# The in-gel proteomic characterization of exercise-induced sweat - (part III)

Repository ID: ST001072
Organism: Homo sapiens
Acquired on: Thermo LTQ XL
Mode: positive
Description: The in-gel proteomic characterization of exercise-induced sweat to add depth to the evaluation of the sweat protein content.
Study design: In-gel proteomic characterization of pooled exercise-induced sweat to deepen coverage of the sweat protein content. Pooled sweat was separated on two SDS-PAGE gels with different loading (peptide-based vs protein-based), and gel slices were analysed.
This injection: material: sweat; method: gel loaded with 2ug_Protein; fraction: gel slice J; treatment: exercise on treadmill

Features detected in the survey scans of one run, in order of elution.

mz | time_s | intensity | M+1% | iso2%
655.281 | 1042 | 1.4e4 | - | -
764.324 | 1049 | 1.1e5 | - | -
580.251 | 1049 | 1.2e4 | - | -
758.892 | 1057 | 6.5e4 | 73 | -
559.292 | 1057 | 6.1e4 | - | -
786.307 | 1057 | 2.7e4 | - | -
769.883 | 1057 | 1.9e4 | - | -
569.247 | 1057 | 1.6e4 | - | -
808.289 | 1057 | 1.2e4 | - | -
709.380 | 1057 | 1.1e4 | - | -
430.887 | 1057 | 1.0e4 | - | -
553.273 | 1064 | 1.6e4 | - | -
672.365 | 1070 | 2.5e5 | 35 | 6
601.365 | 1070 | 2.4e5 | 26 | 6
558.322 | 1070 | 2.0e5 | 25 | -
924.443 | 1070 | 1.7e5 | 40 | -
930.460 | 1070 | 1.4e5 | - | -
952.444 | 1070 | 4.4e4 | - | -
473.716 | 1070 | 4.0e4 | - | -
940.415 | 1070 | 3.6e4 | 33 | -
461.270 | 1070 | 3.3e4 | - | -
431.260 | 1070 | 2.8e4 | - | -
802.273 | 1070 | 1.6e4 | - | -
785.449 | 1070 | 1.5e4 | - | -
973.401 | 1070 | 1.3e4 | - | -
446.118 | 1070 | 9.8e3 | - | -
443.751 | 1077 | 1.3e5 | - | -
462.725 | 1077 | 3.2e4 | - | -
476.724 | 1077 | 2.4e4 | - | -
658.786 | 1077 | 2.3e4 | 84 | -
655.339 | 1077 | 2.1e4 | - | -
694.346 | 1077 | 2.0e4 | - | -
412.217 | 1077 | 1.4e4 | - | -
765.361 | 1083 | 2.0e5 | - | -
787.343 | 1083 | 8.4e4 | - | -
803.308 | 1083 | 3.1e4 | - | -
465.734 | 1083 | 2.8e4 | 80 | -
809.326 | 1083 | 2.1e4 | - | -
744.346 | 1083 | 2.1e4 | - | -
767.359 | 1083 | 1.9e4 | - | -
780.339 | 1083 | 1.9e4 | - | -
775.287 | 1083 | 1.2e4 | - | -
624.350 | 1090 | 3.5e4 | - | -
683.334 | 1090 | 2.2e4 | - | -
800.332 | 1090 | 2.1e4 | - | -
371.675 | 1090 | 2.0e4 | - | -
441.922 | 1090 | 1.0e4 | - | -
530.327 | 1097 | 1.7e5 | - | -
638.302 | 1097 | 5.1e4 | 54 | -
524.309 | 1097 | 4.0e4 | - | -
644.321 | 1097 | 3.4e4 | - | -
780.291 | 1097 | 2.4e4 | - | -
444.755 | 1097 | 1.5e4 | - | -
661.288 | 1104 | 1.6e4 | - | -
552.309 | 1104 | 1.6e4 | - | -
505.103 | 1104 | 9.9e3 | - | -
698.368 | 1111 | 3.0e5 | 33 | 9
720.349 | 1111 | 8.7e4 | 36 | -
700.343 | 1111 | 4.1e4 | - | -
779.376 | 1111 | 2.8e4 | 58 | -
722.325 | 1111 | 2.6e4 | - | -
383.184 | 1111 | 2.1e4 | - | -
799.338 | 1111 | 1.7e4 | - | -
932.232 | 1111 | 1.6e4 | - | -
470.270 | 1111 | 1.1e4 | - | -
656.401 | 1111 | 1.0e4 | - | -
369.121 | 1111 | 9.4e3 | - | -
502.321 | 1119 | 2.7e4 | - | -
758.297 | 1119 | 1.3e4 | - | -
850.308 | 1119 | 9.4e3 | - | -
442.905 | 1119 | 8.2e3 | - | -
730.304 | 1126 | 2.9e4 | - | -
736.313 | 1126 | 2.4e4 | - | -
729.297 | 1126 | 2.0e4 | - | -
752.286 | 1126 | 1.4e4 | - | -
663.375 | 1126 | 1.1e4 | - | -
372.099 | 1126 | 9.9e3 | - | -
802.374 | 1141 | 1.6e4 | - | -
1060.328 | 1141 | 1.5e4 | - | -
718.363 | 1141 | 1.4e4 | - | -
555.761 | 1147 | 5.6e4 | - | -
895.424 | 1147 | 3.6e4 | - | -
1181.435 | 1147 | 2.4e4 | - | -
446.119 | 1147 | 1.3e4 | - | -
768.403 | 1147 | 1.2e4 | - | -
374.239 | 1147 | 1.1e4 | - | -
885.440 | 1153 | 3.6e5 | 44 | 11
628.339 | 1153 | 2.8e5 | 21 | -
1150.507 | 1153 | 2.1e5 | 54 | -
757.382 | 1153 | 1.7e5 | 30 | -
575.757 | 1153 | 1.4e5 | 55 | -
1166.473 | 1153 | 7.9e4 | 51 | 12
416.260 | 1153 | 7.7e4 | - | -
1172.489 | 1153 | 6.5e4 | - | -
586.748 | 1153 | 5.2e4 | - | -
576.745 | 1153 | 5.2e4 | 67 | -
583.739 | 1153 | 5.1e4 | - | -
999.483 | 1153 | 4.5e4 | - | -
587.736 | 1153 | 4.1e4 | - | -
1188.455 | 1153 | 3.9e4 | - | -
1010.451 | 1153 | 3.5e4 | 33 | -
359.239 | 1153 | 3.1e4 | - | -
443.223 | 1153 | 2.4e4 | - | -
373.134 | 1153 | 2.1e4 | - | -
372.150 | 1153 | 2.1e4 | - | -
354.140 | 1153 | 2.0e4 | - | -
597.741 | 1153 | 1.2e4 | - | -
642.322 | 1153 | 9.8e3 | - | -
964.482 | 1160 | 1.4e5 | 47 | -
482.744 | 1160 | 9.4e4 | 34 | -
601.514 | 1160 | 6.7e4 | - | -
601.263 | 1160 | 3.7e4 | 102 | -
577.124 | 1160 | 1.5e4 | - | -
741.306 | 1160 | 9.5e3 | - | -
432.884 | 1160 | 8.8e3 | - | -
689.356 | 1168 | 6.0e4 | - | -
360.026 | 1168 | 1.7e4 | - | -
800.386 | 1168 | 1.3e4 | - | -
616.268 | 1168 | 1.2e4 | - | -
385.218 | 1168 | 9.8e3 | - | -
817.412 | 1175 | 1.5e4 | - | -
519.137 | 1175 | 1.2e4 | - | -
868.327 | 1197 | 3.1e4 | 51 | -
884.291 | 1197 | 1.5e4 | - | -
666.380 | 1197 | 1.0e4 | - | -
416.034 | 1204 | 9.3e3 | - | -
400.237 | 1204 | 7.7e3 | - | -
543.243 | 1212 | 2.8e4 | - | -
660.365 | 1212 | 1.8e4 | - | -
543.494 | 1219 | 3.8e4 | - | -
803.309 | 1219 | 1.2e4 | - | -
518.220 | 1219 | 9.3e3 | - | -
597.448 | 1219 | 8.9e3 | - | -
846.345 | 1226 | 1.7e5 | 41 | -
784.337 | 1226 | 1.2e5 | 38 | -
997.369 | 1226 | 3.6e4 | 53 | -
615.309 | 1226 | 2.2e4 | - | -
547.245 | 1226 | 1.5e4 | - | -
476.288 | 1226 | 1.2e4 | - | -
914.917 | 1226 | 9.0e3 | - | -
496.348 | 1226 | 8.6e3 | - | -
975.387 | 1233 | 2.2e5 | 43 | 16
441.361 | 1233 | 1.4e4 | - | -
418.994 | 1233 | 1.1e4 | - | -
706.350 | 1233 | 1.0e4 | - | -
1265.857 | 1233 | 9.7e3 | - | -
782.673 | 1240 | 9.8e4 | - | -
1248.851 | 1240 | 2.6e4 | - | -
531.091 | 1240 | 1.6e4 | - | -
801.338 | 1240 | 7.6e3 | - | -
543.991 | 1248 | 1.5e4 | - | -
644.288 | 1255 | 7.4e4 | - | -
574.253 | 1263 | 5.0e4 | - | -
735.405 | 1263 | 1.3e4 | - | -
708.972 | 1263 | 1.1e4 | - | -
488.979 | 1263 | 1.1e4 | - | -
713.427 | 1263 | 8.8e3 | - | -
750.379 | 1263 | 7.7e3 | - | -
523.283 | 1270 | 2.4e5 | 51 | -
758.413 | 1270 | 2.2e5 | 38 | -
932.477 | 1270 | 1.5e5 | 44 | -
661.361 | 1270 | 1.3e5 | - | -
845.445 | 1270 | 1.2e5 | - | -
379.710 | 1270 | 9.9e4 | 32 | -
590.323 | 1270 | 7.5e4 | - | -
423.226 | 1270 | 5.6e4 | - | -
571.773 | 1270 | 5.1e4 | 72 | -
1067.542 | 1270 | 5.0e4 | - | -
534.274 | 1270 | 4.3e4 | - | -
489.276 | 1270 | 3.5e4 | - | -
542.257 | 1270 | 2.7e4 | 70 | -
485.069 | 1270 | 1.2e4 | - | -
695.288 | 1278 | 2.6e4 | - | -
535.263 | 1278 | 1.6e4 | - | -
1078.476 | 1278 | 1.6e4 | - | -
767.361 | 1278 | 1.1e4 | - | -
361.024 | 1285 | 1.2e4 | - | -
508.985 | 1285 | 8.6e3 | - | -
718.316 | 1292 | 9.4e4 | - | -
1180.484 | 1292 | 7.2e4 | - | -
704.355 | 1292 | 6.6e4 | - | -
734.297 | 1292 | 4.5e4 | - | -
1414.615 | 1292 | 3.1e4 | - | -
466.997 | 1292 | 2.8e4 | - | -
486.061 | 1292 | 2.4e4 | - | -
1056.491 | 1292 | 2.1e4 | - | -
447.011 | 1292 | 1.9e4 | - | -
517.758 | 1292 | 9.9e3 | - | -
576.228 | 1299 | 1.2e5 | - | -
1034.510 | 1299 | 4.2e4 | - | -
487.003 | 1299 | 2.6e4 | - | -
383.264 | 1299 | 1.0e4 | - | -
447.030 | 1299 | 1.0e4 | - | -
763.345 | 1305 | 1.2e5 | - | -
445.015 | 1305 | 9.6e4 | - | -
459.004 | 1305 | 7.0e4 | - | -
572.996 | 1305 | 4.6e4 | - | -
403.047 | 1305 | 1.1e4 | - | -
686.776 | 1312 | 2.9e5 | 62 | -
693.784 | 1312 | 2.2e5 | 73 | -
1372.548 | 1312 | 6.3e4 | 86 | -
1410.469 | 1317 | 4.0e5 | 53 | 20
391.090 | 1317 | 3.6e5 | - | -
888.804 | 1317 | 3.6e5 | 98 | -
1400.518 | 1317 | 3.3e5 | 56 | -
742.341 | 1317 | 3.3e5 | 47 | -
1381.510 | 1317 | 3.0e5 | 60 | -
1113.394 | 1317 | 2.8e5 | - | -
731.264 | 1317 | 2.2e5 | - | -
716.727 | 1317 | 2.1e5 | - | -
504.174 | 1317 | 1.9e5 | - | -
999.351 | 1317 | 1.8e5 | - | -
1368.540 | 1317 | 1.6e5 | - | -
518.259 | 1317 | 1.6e5 | - | -
1075.412 | 1317 | 1.6e5 | - | -
844.347 | 1317 | 1.4e5 | - | -
571.234 | 1317 | 1.4e5 | - | -
460.112 | 1317 | 1.2e5 | - | -
549.177 | 1317 | 1.2e5 | - | -
484.066 | 1317 | 1.1e5 | - | -
353.181 | 1317 | 1.1e5 | - | -
1376.028 | 1317 | 1.1e5 | - | -
477.138 | 1317 | 1.0e5 | - | -
908.778 | 1317 | 9.2e4 | - | -
1369.038 | 1317 | 8.5e4 | - | -
462.084 | 1317 | 8.0e4 | - | -
1103.564 | 1317 | 5.8e4 | - | -
710.231 | 1317 | 5.6e4 | - | -
930.395 | 1317 | 4.9e4 | - | -
1001.433 | 1317 | 3.8e4 | - | -
700.791 | 1317 | 2.6e4 | - | -
473.233 | 1322 | 4.2e5 | - | -
609.268 | 1322 | 3.7e5 | - | -
705.236 | 1322 | 2.9e5 | - | -
706.239 | 1322 | 2.8e5 | 56 | -
700.760 | 1322 | 2.6e5 | 67 | -
505.133 | 1322 | 2.2e5 | - | -
708.742 | 1322 | 2.1e5 | 49 | -
1175.479 | 1322 | 1.7e5 | - | -
405.175 | 1322 | 1.6e5 | - | -
668.746 | 1322 | 1.5e5 | 69 | -
446.205 | 1322 | 1.5e5 | - | -
1004.377 | 1322 | 1.3e5 | 34 | -
1421.473 | 1322 | 1.3e5 | 60 | -
711.241 | 1322 | 1.2e5 | 122 | -
724.711 | 1322 | 9.5e4 | - | -
769.301 | 1322 | 9.1e4 | - | -
717.228 | 1322 | 8.7e4 | - | -
456.207 | 1322 | 8.4e4 | - | -
1454.471 | 1322 | 7.9e4 | - | -
1432.449 | 1322 | 7.7e4 | - | -
907.779 | 1322 | 6.9e4 | - | -
355.197 | 1322 | 4.7e4 | - | -
1386.564 | 1322 | 4.5e4 | - | -
594.331 | 1322 | 3.5e4 | - | -
678.736 | 1327 | 1.1e5 | - | -
719.735 | 1327 | 8.9e4 | 50 | -
727.737 | 1327 | 6.4e4 | - | -
399.234 | 1327 | 6.3e4 | - | -
863.089 | 1327 | 5.2e4 | - | -
1153.484 | 1327 | 4.7e4 | - | -
972.421 | 1327 | 4.4e4 | - | -
733.225 | 1327 | 4.2e4 | - | -
1438.465 | 1327 | 4.1e4 | - | -
722.232 | 1327 | 3.7e4 | - | -
601.514 | 1327 | 3.4e4 | - | -
1215.472 | 1327 | 3.1e4 | - | -
677.771 | 1333 | 9.4e4 | - | -
459.034 | 1333 | 3.1e4 | - | -
1034.507 | 1333 | 2.7e4 | - | -
465.839 | 1333 | 2.5e4 | - | -
696.777 | 1339 | 3.4e5 | 66 | -
875.390 | 1339 | 3.0e5 | 46 | -
1207.505 | 1339 | 2.9e5 | 60 | 32
704.759 | 1339 | 2.5e5 | - | -
1392.550 | 1339 | 1.5e5 | 105 | -
604.255 | 1339 | 1.4e5 | - | -
518.213 | 1339 | 1.2e5 | - | -
676.783 | 1339 | 1.2e5 | - | -
712.744 | 1339 | 1.1e5 | - | -
553.732 | 1339 | 1.0e5 | 66 | -
702.250 | 1339 | 6.0e4 | - | -
707.767 | 1339 | 5.6e4 | - | -
474.977 | 1339 | 5.5e4 | - | -
1424.486 | 1339 | 5.3e4 | - | -
711.752 | 1339 | 5.2e4 | - | -
896.313 | 1339 | 4.8e4 | 113 | -
1414.531 | 1339 | 4.7e4 | - | -
564.286 | 1339 | 4.3e4 | - | -
678.270 | 1339 | 3.6e4 | - | -
708.136 | 1339 | 3.6e4 | - | -
464.974 | 1339 | 2.2e4 | - | -
788.109 | 1346 | 1.6e5 | - | -
758.342 | 1346 | 6.6e4 | - | -
712.241 | 1346 | 5.4e4 | 70 | -
473.968 | 1346 | 4.4e4 | - | -
673.369 | 1346 | 3.7e4 | - | -
715.750 | 1346 | 3.2e4 | - | -
457.055 | 1353 | 2.1e4 | - | -
633.275 | 1360 | 9.8e4 | 70 | -
791.112 | 1360 | 8.8e4 | - | -
790.862 | 1360 | 7.7e4 | - | -
465.021 | 1360 | 6.7e4 | - | -
572.996 | 1360 | 3.5e4 | - | -
670.770 | 1360 | 3.4e4 | - | -
462.725 | 1360 | 2.0e4 | - | -
415.035 | 1367 | 3.4e4 | - | -
720.351 | 1367 | 2.3e4 | - | -
555.760 | 1374 | 1.1e5 | - | -
566.270 | 1374 | 2.6e4 | - | -
764.345 | 1374 | 1.9e4 | - | -
690.309 | 1381 | 1.0e5 | 76 | -
694.765 | 1381 | 9.6e4 | 78 | -
574.273 | 1381 | 4.5e4 | - | -
791.859 | 1381 | 4.0e4 | - | -
629.342 | 1381 | 3.8e4 | - | -
756.839 | 1381 | 2.5e4 | - | -
1266.547 | 1381 | 2.5e4 | - | -
615.811 | 1381 | 2.5e4 | - | -
583.739 | 1381 | 2.5e4 | - | -
769.299 | 1381 | 2.3e4 | - | -
383.006 | 1381 | 1.9e4 | - | -
991.077 | 1388 | 1.3e5 | 123 | -
655.303 | 1388 | 8.5e4 | 186 | -
978.074 | 1388 | 5.8e4 | - | -
1160.006 | 1388 | 3.0e4 | - | -
699.369 | 1388 | 2.2e4 | - | -
747.350 | 1394 | 3.3e5 | 36 | -
389.238 | 1394 | 3.5e4 | - | -
366.138 | 1394 | 2.9e4 | - | -
1214.766 | 1407 | 1.8e5 | - | -
728.241 | 1407 | 2.6e4 | - | -
774.005 | 1407 | 2.2e4 | - | -
1111.418 | 1413 | 2.6e5 | 58 | -
385.255 | 1413 | 1.9e5 | - | -
1010.048 | 1413 | 1.8e5 | - | -
412.752 | 1413 | 1.8e5 | - | -
1214.514 | 1413 | 1.8e5 | - | -
1040.381 | 1413 | 1.6e5 | 55 | -
725.429 | 1413 | 1.4e5 | 44 | -
699.257 | 1413 | 1.4e5 | - | -
864.489 | 1413 | 1.3e5 | 69 | -
983.396 | 1413 | 1.2e5 | - | -
1212.466 | 1413 | 1.2e5 | 72 | -
707.241 | 1413 | 7.1e4 | - | -
700.243 | 1413 | 6.4e4 | - | -
628.375 | 1413 | 5.8e4 | - | -
983.729 | 1413 | 4.7e4 | - | -
353.218 | 1413 | 4.5e4 | - | -
1511.666 | 1413 | 2.4e4 | - | -
684.820 | 1418 | 2.0e5 | 91 | -
821.983 | 1418 | 1.9e5 | - | -
821.583 | 1418 | 1.2e5 | - | -
359.192 | 1418 | 1.0e5 | - | -
766.364 | 1418 | 8.9e4 | - | -
822.183 | 1418 | 8.0e4 | - | -
440.729 | 1418 | 6.8e4 | - | -
654.391 | 1418 | 6.0e4 | - | -
778.660 | 1424 | 2.8e5 | 90 | -
1347.516 | 1424 | 1.8e5 | 56 | -
674.763 | 1424 | 1.5e5 | 56 | -
687.322 | 1424 | 1.3e5 | - | -
1363.510 | 1424 | 1.1e5 | 57 | -
682.759 | 1424 | 9.4e4 | - | -
590.275 | 1424 | 8.0e4 | 91 | -
666.264 | 1424 | 6.8e4 | 71 | -
794.862 | 1424 | 5.3e4 | - | -
413.168 | 1424 | 4.5e4 | - | -
680.641 | 1424 | 4.3e4 | - | -
976.384 | 1430 | 4.1e5 | - | -
428.765 | 1430 | 2.7e5 | 43 | -
921.916 | 1430 | 2.0e5 | - | -
681.916 | 1430 | 1.4e5 | 133 | -
921.165 | 1430 | 1.2e5 | 180 | -
720.585 | 1430 | 1.0e5 | - | -
795.614 | 1430 | 4.9e4 | - | -
999.482 | 1430 | 4.5e4 | - | -
502.321 | 1430 | 3.6e4 | - | -
864.383 | 1436 | 3.4e5 | 151 | -
695.777 | 1436 | 3.0e5 | 43 | -
739.936 | 1436 | 2.7e5 | - | -
518.258 | 1436 | 1.4e5 | - | -
781.680 | 1436 | 1.1e5 | 141 | -
870.390 | 1436 | 6.5e4 | - | -
589.353 | 1436 | 4.1e4 | - | -
714.332 | 1436 | 3.6e4 | - | -
1508.548 | 1443 | 2.3e5 | 85 | 49
645.315 | 1443 | 9.5e4 | - | -
1018.956 | 1443 | 6.4e4 | - | -
1173.403 | 1443 | 6.3e4 | - | -
1018.190 | 1448 | 3.7e5 | - | -
1017.939 | 1448 | 3.2e5 | - | -
1036.452 | 1448 | 2.7e5 | - | -
907.901 | 1448 | 1.5e5 | - | -
908.150 | 1448 | 1.0e5 | - | -
1159.504 | 1448 | 7.5e4 | - | -
678.821 | 1448 | 4.7e4 | - | -
984.928 | 1453 | 4.3e5 | - | -
360.118 | 1453 | 3.4e5 | - | -
358.175 | 1453 | 3.3e5 | - | -
